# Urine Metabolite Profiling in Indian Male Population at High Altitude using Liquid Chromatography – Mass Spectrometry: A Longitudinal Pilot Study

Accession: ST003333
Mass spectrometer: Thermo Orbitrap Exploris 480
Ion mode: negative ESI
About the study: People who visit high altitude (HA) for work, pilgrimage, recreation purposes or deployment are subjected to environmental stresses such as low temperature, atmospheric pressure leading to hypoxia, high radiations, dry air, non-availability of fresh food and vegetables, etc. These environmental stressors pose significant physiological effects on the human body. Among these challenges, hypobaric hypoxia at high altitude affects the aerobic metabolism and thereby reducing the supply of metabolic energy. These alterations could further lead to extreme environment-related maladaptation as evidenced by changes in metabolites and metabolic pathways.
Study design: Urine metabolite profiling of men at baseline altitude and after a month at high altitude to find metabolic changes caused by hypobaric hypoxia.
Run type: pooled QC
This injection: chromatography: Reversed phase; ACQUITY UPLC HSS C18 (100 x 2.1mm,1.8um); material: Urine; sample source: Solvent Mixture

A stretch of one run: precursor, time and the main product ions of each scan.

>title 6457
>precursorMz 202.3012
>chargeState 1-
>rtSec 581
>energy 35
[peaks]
166.8326 ... 31.45 / 164.8355 ... 100.00
//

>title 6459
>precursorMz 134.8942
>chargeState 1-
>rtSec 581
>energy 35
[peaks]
134.8943 ... 100.00 / 117.0189 ... 0.94 / 99.9256 ... 0.62 / 75.0085 ... 8.25 / 59.0137 ... 0.55
//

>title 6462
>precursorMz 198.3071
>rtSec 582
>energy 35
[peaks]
162.8386 ... 100.00 / 160.8415 ... 37.75
//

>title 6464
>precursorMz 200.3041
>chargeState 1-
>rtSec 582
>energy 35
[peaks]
164.8355 ... 96.38 / 162.8386 ... 100.00
//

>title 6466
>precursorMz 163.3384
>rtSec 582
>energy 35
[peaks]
127.8698 ... 55.62 / 125.8726 ... 31.57 / 120.0451 ... 60.93 / 119.9071 ... 100.00 / 96.8718 ... 20.70
//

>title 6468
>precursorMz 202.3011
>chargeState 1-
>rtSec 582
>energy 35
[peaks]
166.8326 ... 31.13 / 164.8356 ... 100.00 / 123.0448 ... 3.78
//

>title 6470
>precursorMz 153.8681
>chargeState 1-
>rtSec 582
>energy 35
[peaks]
153.8681 ... 100.00 / 109.0406 ... 0.69 / 94.9247 ... 1.21 / 67.0300 ... 0.67
//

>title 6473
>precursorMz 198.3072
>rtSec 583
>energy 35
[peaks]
162.8385 ... 100.00 / 160.8414 ... 39.13
//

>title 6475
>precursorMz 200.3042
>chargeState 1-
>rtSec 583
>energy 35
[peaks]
164.8356 ... 95.58 / 162.8386 ... 100.00
//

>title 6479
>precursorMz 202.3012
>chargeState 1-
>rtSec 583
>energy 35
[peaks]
166.8326 ... 31.10 / 164.8355 ... 100.00 / 123.0447 ... 3.37
//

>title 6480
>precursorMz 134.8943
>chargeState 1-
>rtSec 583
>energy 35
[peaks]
134.8943 ... 100.00 / 99.9255 ... 0.70 / 75.0085 ... 6.24
//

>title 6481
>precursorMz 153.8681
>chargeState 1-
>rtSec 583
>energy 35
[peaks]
153.8682 ... 100.00 / 109.0402 ... 0.89 / 94.9250 ... 0.86 / 67.0299 ... 0.76 / 41.9986 ... 0.55
//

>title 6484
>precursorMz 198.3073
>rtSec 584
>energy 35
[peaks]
162.8385 ... 100.00 / 160.8415 ... 36.74
//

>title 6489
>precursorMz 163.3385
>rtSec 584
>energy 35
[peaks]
127.8698 ... 63.51 / 120.0451 ... 22.53 / 119.9072 ... 100.00 / 119.0497 ... 35.24 / 69.8933 ... 18.22 / 66.9656 ... 15.55 / 59.9701 ... 14.20 / 59.0137 ... 21.05
//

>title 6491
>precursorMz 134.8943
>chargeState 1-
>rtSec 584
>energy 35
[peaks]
134.8943 ... 100.00 / 117.0191 ... 0.56 / 99.9255 ... 0.70 / 89.0242 ... 0.54 / 75.0085 ... 4.72
//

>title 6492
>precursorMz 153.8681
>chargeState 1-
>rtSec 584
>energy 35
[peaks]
153.8682 ... 100.00 / 137.9962 ... 0.53 / 110.0325 ... 0.70 / 99.9031 ... 0.55 / 94.9248 ... 1.01
//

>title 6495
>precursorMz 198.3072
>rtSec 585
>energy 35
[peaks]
162.8385 ... 100.00 / 160.8415 ... 34.96
//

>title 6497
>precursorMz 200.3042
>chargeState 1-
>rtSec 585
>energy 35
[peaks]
164.8355 ... 93.66 / 162.8385 ... 100.00
//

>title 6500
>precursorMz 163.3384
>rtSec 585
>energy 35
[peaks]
160.8344 ... 13.07 / 136.0396 ... 17.69 / 127.8698 ... 29.45 / 125.8729 ... 22.33 / 120.0450 ... 29.45 / 119.9073 ... 100.00 / 119.0499 ... 40.72 / 87.8779 ... 13.72 / 84.0593 ... 12.45
//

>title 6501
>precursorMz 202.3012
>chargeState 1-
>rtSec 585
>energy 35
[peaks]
166.8327 ... 30.00 / 164.8355 ... 100.00 / 123.0446 ... 3.38
//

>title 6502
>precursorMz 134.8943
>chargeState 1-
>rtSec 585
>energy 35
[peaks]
134.8943 ... 100.00 / 99.9255 ... 0.67 / 75.0085 ... 4.26
//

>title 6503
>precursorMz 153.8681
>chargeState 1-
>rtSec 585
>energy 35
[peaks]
153.8681 ... 100.00 / 94.9248 ... 0.96 / 67.0300 ... 0.58
//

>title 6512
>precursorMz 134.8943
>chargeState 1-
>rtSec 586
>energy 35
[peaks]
134.8943 ... 100.00 / 99.9256 ... 0.70 / 75.0085 ... 4.82
//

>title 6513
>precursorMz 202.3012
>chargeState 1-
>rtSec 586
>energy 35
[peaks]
166.8326 ... 31.98 / 164.8355 ... 100.00 / 123.0449 ... 3.79
//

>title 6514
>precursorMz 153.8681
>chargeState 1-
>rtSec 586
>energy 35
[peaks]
153.8681 ... 100.00 / 109.0405 ... 0.62 / 96.9219 ... 0.63 / 94.9247 ... 0.83 / 67.0300 ... 0.68
//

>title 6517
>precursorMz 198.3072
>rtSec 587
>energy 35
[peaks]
162.8385 ... 100.00 / 160.8415 ... 36.25
//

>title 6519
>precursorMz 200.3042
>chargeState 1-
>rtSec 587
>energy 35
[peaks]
164.8356 ... 91.81 / 162.8386 ... 100.00
//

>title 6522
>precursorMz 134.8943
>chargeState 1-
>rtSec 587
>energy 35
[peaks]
134.8943 ... 100.00 / 99.9253 ... 0.91 / 75.0085 ... 3.87
//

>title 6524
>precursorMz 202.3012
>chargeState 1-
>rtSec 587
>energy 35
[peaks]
166.8326 ... 31.84 / 164.8356 ... 100.00 / 123.0449 ... 4.08
//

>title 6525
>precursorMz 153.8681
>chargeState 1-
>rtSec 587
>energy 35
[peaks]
153.8682 ... 100.00 / 109.0401 ... 0.80 / 96.9219 ... 0.51 / 67.0299 ... 0.92
//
